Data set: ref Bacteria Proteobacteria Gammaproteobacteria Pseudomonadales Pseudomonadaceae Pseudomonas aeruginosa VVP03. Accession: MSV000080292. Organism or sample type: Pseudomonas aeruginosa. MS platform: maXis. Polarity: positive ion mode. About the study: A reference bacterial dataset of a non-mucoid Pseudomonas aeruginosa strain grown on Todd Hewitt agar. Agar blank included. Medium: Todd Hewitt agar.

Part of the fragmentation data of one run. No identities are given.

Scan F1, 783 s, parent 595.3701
115.081 57
115.877 28
311.296 25
371.740 26
452.082 25
537.391 100
538.397 48
539.470 25
583.371 27
593.396 25

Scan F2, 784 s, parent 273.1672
105.076 16
122.111 15
124.089 15
154.975 15
160.072 16
166.050 16
175.063 100
188.069 22
201.125 17
256.264 15

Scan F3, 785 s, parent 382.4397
99.115 16
120.989 15
121.102 16
133.089 17
195.117 15
214.250 26
242.137 17
324.330 20
324.391 20
382.439 100

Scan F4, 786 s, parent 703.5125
117.092 30
276.155 25
304.150 47
322.171 58
350.167 33
479.263 18
537.398 21
591.384 24
701.550 22
703.510 100

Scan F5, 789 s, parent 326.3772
118.974 16
137.079 13
137.097 13
184.893 21
186.235 14
188.133 13
196.798 14
216.923 20
229.930 13
326.375 100

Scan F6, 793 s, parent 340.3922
90.977 14
120.081 12
135.010 14
175.060 23
178.095 15
216.125 14
257.015 13
296.151 14
297.296 19
340.394 100

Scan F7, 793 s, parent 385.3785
95.088 10
135.108 11
161.160 10
283.120 12
292.006 12
323.325 10
324.327 100
325.340 21
338.328 12
383.442 41

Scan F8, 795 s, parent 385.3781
123.119 9
135.008 11
187.093 10
218.978 10
260.183 13
324.325 100
325.332 18
327.147 11
382.437 14
383.439 18

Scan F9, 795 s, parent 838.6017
133.094 16
157.120 10
301.114 26
313.267 10
537.489 100
537.901 11
538.491 46
539.493 18
780.587 9
838.613 11

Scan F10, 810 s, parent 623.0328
80.061 98
155.066 83
322.928 76
343.018 70
414.986 70
476.841 78
524.471 67
540.013 87
558.010 100
558.067 68

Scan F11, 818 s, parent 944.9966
264.051 58
339.973 58
344.024 62
419.901 72
554.527 80
744.395 61
767.438 69
770.795 82
776.734 69
944.985 100

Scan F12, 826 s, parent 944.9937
105.890 83
520.123 50
578.630 51
690.722 55
729.458 53
729.667 49
783.196 46
783.636 45
938.207 43
944.990 100
